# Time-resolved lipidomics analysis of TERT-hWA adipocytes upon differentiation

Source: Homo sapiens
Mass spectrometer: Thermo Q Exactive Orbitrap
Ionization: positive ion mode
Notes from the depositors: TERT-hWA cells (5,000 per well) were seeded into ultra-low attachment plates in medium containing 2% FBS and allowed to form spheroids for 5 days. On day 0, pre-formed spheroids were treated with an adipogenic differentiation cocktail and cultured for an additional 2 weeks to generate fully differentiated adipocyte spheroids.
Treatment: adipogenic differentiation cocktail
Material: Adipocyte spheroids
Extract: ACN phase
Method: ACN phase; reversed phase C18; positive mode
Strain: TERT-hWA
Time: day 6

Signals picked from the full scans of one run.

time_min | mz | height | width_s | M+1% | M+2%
32.64 | 983.3042 | 8.0e4 | 11 | - | -
32.64 | 331.2098 | 6.8e4 | 11 | - | -
32.64 | 991.8025 | 6.8e4 | 11 | - | -
32.64 | 272.2586 | 6.1e4 | 74 | - | -
32.64 | 842.3186 | 5.1e4 | 13 | - | -
32.64 | 706.3433 | 4.9e4 | 13 | - | -
32.69 | 773.8285 | 1.5e5 | 13 | - | -
32.69 | 912.7811 | 1.4e5 | 19 | - | -
32.69 | 909.8025 | 1.3e5 | 11 | - | -
32.69 | 276.1919 | 1.3e5 | 11 | - | -
32.69 | 705.8419 | 1.2e5 | 13 | - | -
32.69 | 1079.7711 | 1.2e5 | 8 | - | -
32.69 | 264.9284 | 1.1e5 | 16 | - | -
32.69 | 358.2506 | 1.0e5 | 13 | - | -
32.69 | 671.8479 | 1.0e5 | 11 | - | -
32.69 | 346.0096 | 1.0e5 | 11 | - | -
32.69 | 1045.7771 | 9.5e4 | 11 | - | -
32.69 | 1016.7939 | 9.3e4 | 13 | - | -
32.69 | 1058.7749 | 9.2e4 | 11 | - | -
32.69 | 1011.7846 | 9.1e4 | 11 | - | -
32.69 | 1048.7554 | 8.4e4 | 16 | - | -
32.69 | 1113.7653 | 7.6e4 | 11 | - | -
32.69 | 1118.7767 | 7.5e4 | 8 | - | -
32.69 | 468.8910 | 7.3e4 | 11 | - | -
32.69 | 315.0842 | 6.1e4 | 16 | - | -
32.69 | 808.3244 | 5.1e4 | 16 | 152 | -
32.73 | 252.1444 | 7.2e4 | 11 | - | -
32.73 | 1053.7673 | 3.9e4 | 11 | - | -
32.77 | 285.0487 | 3.5e4 | 24 | - | -
32.77 | 311.0894 | 2.4e4 | 11 | - | -
32.77 | 918.7844 | 2.2e4 | 13 | - | -
32.82 | 782.8089 | 3.8e4 | 11 | - | -
32.82 | 252.1599 | 3.6e4 | 30 | - | -
32.82 | 314.0978 | 3.5e4 | 16 | - | -
32.82 | 850.7971 | 3.1e4 | 13 | - | -
32.82 | 792.7820 | 2.1e4 | 16 | - | -
32.86 | 442.8703 | 9.5e4 | 16 | - | -
32.86 | 510.8579 | 7.6e4 | 16 | - | -
32.86 | 578.8454 | 6.2e4 | 16 | - | -
32.86 | 646.8324 | 5.5e4 | 13 | - | -
32.86 | 714.8205 | 4.0e4 | 13 | - | -
32.86 | 308.8906 | 3.5e4 | 22 | - | -
32.86 | 512.8531 | 2.5e4 | 16 | - | -
32.86 | 376.8780 | 2.5e4 | 16 | - | -
32.86 | 656.8077 | 2.4e4 | 22 | - | -
32.86 | 477.9094 | 1.8e4 | 19 | - | -
32.86 | 613.8844 | 1.8e4 | 13 | - | -
32.91 | 306.8951 | 8.7e4 | 24 | - | -
32.91 | 374.8826 | 8.2e4 | 19 | - | -
32.91 | 444.8656 | 3.5e4 | 19 | - | -
32.91 | 266.1014 | 2.5e4 | 27 | - | -
32.91 | 439.8731 | 2.1e4 | 16 | - | -
32.91 | 822.8006 | 1.7e4 | 19 | - | -
32.91 | 341.9336 | 1.5e4 | 30 | - | -
32.91 | 507.8608 | 1.5e4 | 11 | - | -
32.91 | 575.8487 | 1.3e4 | 11 | - | -
32.95 | 272.9450 | 9.9e4 | 41 | 15 | -
32.95 | 686.8264 | 3.0e4 | 19 | - | -
32.95 | 562.8186 | 2.8e4 | 25 | - | -
32.95 | 698.7932 | 2.4e4 | 16 | - | -
32.95 | 850.7517 | 2.4e4 | 16 | - | -
32.95 | 754.8137 | 2.2e4 | 16 | - | -
32.95 | 584.8024 | 2.2e4 | 22 | - | -
32.95 | 696.8469 | 2.2e4 | 22 | - | -
32.95 | 764.8344 | 2.1e4 | 16 | - | -
32.95 | 834.7662 | 2.1e4 | 14 | - | -
32.95 | 409.9214 | 2.0e4 | 24 | - | -
32.95 | 766.7789 | 1.9e4 | 19 | - | -
32.95 | 652.7894 | 1.9e4 | 16 | - | -
32.95 | 505.8622 | 1.7e4 | 16 | - | -
32.95 | 720.7771 | 1.7e4 | 11 | - | -
32.95 | 788.7645 | 1.5e4 | 14 | - | -
32.95 | 890.7873 | 1.5e4 | 16 | - | -
32.95 | 257.2116 | 1.3e4 | 96 | - | -
33.00 | 482.8649 | 4.2e4 | 27 | - | -
33.00 | 646.7914 | 4.2e4 | 22 | - | -
33.00 | 714.7784 | 3.6e4 | 22 | - | -
33.00 | 618.8389 | 3.1e4 | 24 | - | -
33.00 | 782.7646 | 2.9e4 | 19 | - | -
33.00 | 448.8271 | 2.7e4 | 33 | - | -
33.00 | 630.8058 | 2.6e4 | 22 | - | -
33.00 | 516.8147 | 2.5e4 | 25 | - | -
33.00 | 303.8976 | 2.0e4 | 22 | - | -
33.00 | 576.8457 | 1.7e4 | 27 | - | -
33.00 | 496.8277 | 1.6e4 | 22 | - | -
33.00 | 371.8853 | 1.5e4 | 22 | - | -
33.00 | 369.8871 | 1.4e4 | 19 | - | -
33.00 | 450.8227 | 1.4e4 | 19 | - | -
33.00 | 398.8914 | 1.4e4 | 30 | - | -
33.00 | 466.8790 | 1.3e4 | 22 | - | -
33.00 | 370.8781 | 1.1e4 | 22 | - | -
33.04 | 510.8160 | 8.6e4 | 25 | - | -
33.04 | 578.8038 | 5.6e4 | 27 | - | -
33.04 | 414.8776 | 4.9e4 | 33 | - | -
33.04 | 550.8518 | 3.8e4 | 27 | - | -
33.04 | 628.8602 | 2.9e4 | 25 | - | -
33.04 | 770.7921 | 1.8e4 | 25 | - | -
33.04 | 428.8394 | 1.6e4 | 30 | - | -
33.04 | 692.7822 | 1.6e4 | 25 | - | -
33.04 | 838.7794 | 1.5e4 | 14 | - | -
33.04 | 302.8917 | 1.4e4 | 25 | - | -
33.04 | 594.7776 | 1.3e4 | 11 | - | -
33.04 | 720.7369 | 1.2e4 | 14 | - | -
33.04 | 330.9036 | 1.1e4 | 36 | - | -
33.04 | 314.8473 | 8.9e3 | 30 | - | -
33.09 | 380.8394 | 2.8e4 | 41 | - | -
33.09 | 652.7488 | 2.1e4 | 27 | - | -
33.09 | 488.8202 | 2.0e4 | 25 | - | -
33.09 | 390.8141 | 1.8e4 | 33 | - | -
33.09 | 458.8020 | 1.5e4 | 33 | - | -
33.09 | 704.7495 | 1.5e4 | 22 | - | -
33.09 | 538.8787 | 1.3e4 | 46 | - | -
33.09 | 526.7897 | 1.2e4 | 11 | - | -
33.09 | 376.8354 | 1.1e4 | 19 | - | -
33.09 | 522.7715 | 1.1e4 | 25 | - | -
33.09 | 262.9162 | 1.0e4 | 30 | - | -
33.09 | 718.7781 | 9.0e3 | 16 | - | -
33.09 | 338.2178 | 8.0e3 | 25 | - | -
33.13 | 346.8894 | 6.0e4 | 41 | 16 | -
33.13 | 776.7494 | 1.3e4 | 19 | - | -
33.13 | 280.8987 | 1.2e4 | 36 | - | -
33.13 | 445.8300 | 8.6e3 | 16 | - | -
33.18 | 312.8519 | 2.2e4 | 66 | - | -
33.18 | 285.8910 | 1.3e4 | 41 | - | -
33.18 | 404.8482 | 1.3e4 | 36 | - | -
33.18 | 454.7835 | 1.2e4 | 41 | - | -
33.18 | 388.2343 | 9.6e3 | 16 | - | -
33.22 | 352.8458 | 4.0e4 | 55 | - | -
33.22 | 330.8634 | 2.9e4 | 68 | - | -
33.22 | 420.8338 | 2.6e4 | 33 | - | -
33.22 | 386.7958 | 1.4e4 | 66 | - | -
33.27 | 278.9015 | 6.4e4 | 57 | - | -
33.27 | 470.8914 | 1.3e4 | 60 | - | -
33.27 | 544.8337 | 1.3e4 | 87 | - | -
33.27 | 351.8548 | 1.0e4 | 55 | - | -
33.27 | 688.6836 | 1.0e4 | 41 | - | -
33.27 | 251.9406 | 9.3e3 | 41 | - | -
33.27 | 698.7356 | 8.1e3 | 16 | - | -
33.32 | 472.7953 | 1.4e4 | 44 | - | -
33.32 | 258.9300 | 1.3e4 | 71 | - | -
33.32 | 309.8544 | 1.1e4 | 41 | - | -
33.32 | 408.8605 | 1.0e4 | 25 | - | -
33.32 | 398.8130 | 8.9e3 | 27 | - | -
33.36 | 476.8479 | 1.6e4 | 65 | - | -
33.36 | 334.9155 | 1.3e4 | 79 | - | -
33.36 | 612.8230 | 1.1e4 | 49 | - | -
33.36 | 714.7193 | 9.6e3 | 38 | - | -
33.36 | 418.2451 | 7.4e3 | 22 | - | -
33.36 | 386.2544 | 7.1e3 | 14 | - | -
33.41 | 402.9032 | 1.8e4 | 82 | - | -
33.41 | 420.9012 | 8.1e3 | 11 | - | -
33.45 | 270.9716 | 2.5e4 | 74 | - | -
33.50 | 624.7320 | 1.1e4 | 71 | - | -
33.50 | 556.7085 | 9.3e3 | 22 | - | -
33.50 | 442.8837 | 8.4e3 | 25 | - | -
33.50 | 346.0325 | 8.0e3 | 17 | - | -
33.50 | 348.8259 | 7.2e3 | 16 | - | -
33.54 | 518.7517 | 1.8e4 | 82 | - | -
33.54 | 458.8606 | 1.8e4 | 95 | - | -
33.54 | 622.7387 | 1.3e4 | 60 | - | -
33.54 | 328.1511 | 8.5e3 | 33 | - | -
33.59 | 396.8695 | 9.4e3 | 25 | - | -
33.59 | 355.2895 | 8.6e3 | 19 | - | -
33.64 | 660.6848 | 1.2e4 | 52 | - | -
33.64 | 302.1602 | 8.1e3 | 22 | - | -
33.68 | 491.8124 | 9.6e3 | 25 | - | -
33.68 | 640.7120 | 9.4e3 | 19 | - | -
33.68 | 526.7666 | 9.1e3 | 60 | - | -
33.73 | 338.2543 | 1.0e4 | 55 | - | -
33.77 | 726.6310 | 1.3e4 | 74 | - | -
33.77 | 316.9292 | 9.5e3 | 22 | - | -
33.77 | 394.8315 | 8.7e3 | 27 | - | -
33.82 | 498.7830 | 1.4e4 | 76 | - | -
33.82 | 416.9074 | 1.3e4 | 68 | - | -
33.82 | 634.7575 | 1.3e4 | 71 | - | -
33.82 | 342.9632 | 1.3e4 | 77 | - | -
33.82 | 638.7021 | 1.1e4 | 77 | - | -
33.82 | 337.8906 | 9.6e3 | 33 | - | -
33.82 | 702.7445 | 9.6e3 | 60 | - | -
33.82 | 283.8672 | 9.4e3 | 63 | - | -
33.86 | 566.7709 | 1.9e4 | 82 | - | -
33.86 | 402.2495 | 1.1e4 | 41 | - | -
33.86 | 341.8619 | 1.0e4 | 60 | - | -
33.86 | 324.2021 | 9.7e3 | 25 | - | -
33.86 | 370.8187 | 9.5e3 | 68 | - | -
33.86 | 570.7701 | 9.0e3 | 52 | - | -
33.91 | 439.8298 | 1.6e4 | 93 | - | -
33.91 | 704.6491 | 1.3e4 | 57 | - | -
33.91 | 315.9086 | 1.2e4 | 63 | - | -
33.91 | 646.7301 | 1.2e4 | 93 | - | -
33.91 | 260.0018 | 1.1e4 | 63 | - | -
33.91 | 376.2701 | 7.7e3 | 19 | - | -
33.96 | 329.8886 | 1.2e4 | 52 | - | -
33.96 | 280.1755 | 1.0e4 | 46 | - | -
33.96 | 256.0876 | 8.4e3 | 57 | - | -
34.00 | 358.2232 | 1.1e4 | 90 | - | -
34.00 | 504.7457 | 1.0e4 | 52 | - | -
34.00 | 455.8022 | 9.8e3 | 68 | - | -
34.00 | 618.7750 | 9.0e3 | 63 | - | -
34.05 | 385.8126 | 1.1e4 | 55 | - | -
34.09 | 362.2542 | 1.0e4 | 57 | - | -
34.09 | 274.2383 | 9.7e3 | 57 | - | -
34.09 | 388.2344 | 9.3e3 | 46 | - | -
34.09 | 316.9290 | 9.1e3 | 11 | - | -
34.09 | 296.1863 | 8.3e3 | 24 | - | -
34.09 | 686.7612 | 7.6e3 | 22 | - | -
34.14 | 360.9062 | 1.1e4 | 66 | - | -
34.14 | 345.8611 | 9.0e3 | 27 | - | -
34.18 | 356.8493 | 1.1e4 | 66 | - | -
34.18 | 600.6718 | 1.0e4 | 57 | - | -
34.18 | 329.3250 | 9.0e3 | 88 | - | -
34.18 | 594.7161 | 8.8e3 | 30 | - | -
34.23 | 446.7657 | 1.0e4 | 66 | - | -
34.23 | 568.7141 | 9.9e3 | 63 | - | -
34.23 | 282.1917 | 9.7e3 | 16 | - | -
34.23 | 374.2181 | 9.6e3 | 19 | - | -
34.23 | 386.2540 | 9.0e3 | 44 | - | -
34.23 | 265.1805 | 8.5e3 | 49 | - | -
34.27 | 408.8509 | 1.2e4 | 46 | - | -
34.27 | 294.2071 | 8.4e3 | 14 | - | -
34.32 | 526.7284 | 1.2e4 | 82 | - | -
34.32 | 514.7555 | 1.1e4 | 55 | - | -
34.32 | 578.6900 | 1.1e4 | 46 | - | -
34.32 | 464.2866 | 9.9e3 | 77 | - | -
34.36 | 388.2699 | 1.3e4 | 95 | - | -
34.36 | 414.7758 | 1.1e4 | 60 | - | -
34.36 | 418.2448 | 1.0e4 | 36 | - | -
34.36 | 402.2492 | 1.0e4 | 24 | - | -
34.36 | 388.3426 | 1.0e4 | 33 | - | -
34.36 | 394.3537 | 8.6e3 | 22 | - | -
34.41 | 433.8197 | 1.0e4 | 24 | - | -
34.41 | 428.7783 | 9.7e3 | 63 | - | -
34.45 | 636.7039 | 1.0e4 | 88 | - | -
34.45 | 256.0876 | 9.8e3 | 16 | - | -
34.45 | 516.6988 | 9.6e3 | 41 | - | -
34.50 | 336.2024 | 1.1e4 | 109 | - | -
34.50 | 313.2359 | 1.0e4 | 35 | - | -
34.50 | 285.1314 | 9.1e3 | 24 | - | -
34.54 | 302.2696 | 1.0e4 | 16 | - | -
34.64 | 476.3076 | 1.0e4 | 24 | - | -
34.68 | 267.2322 | 1.1e4 | 27 | - | -
34.68 | 372.2383 | 9.2e3 | 16 | - | -
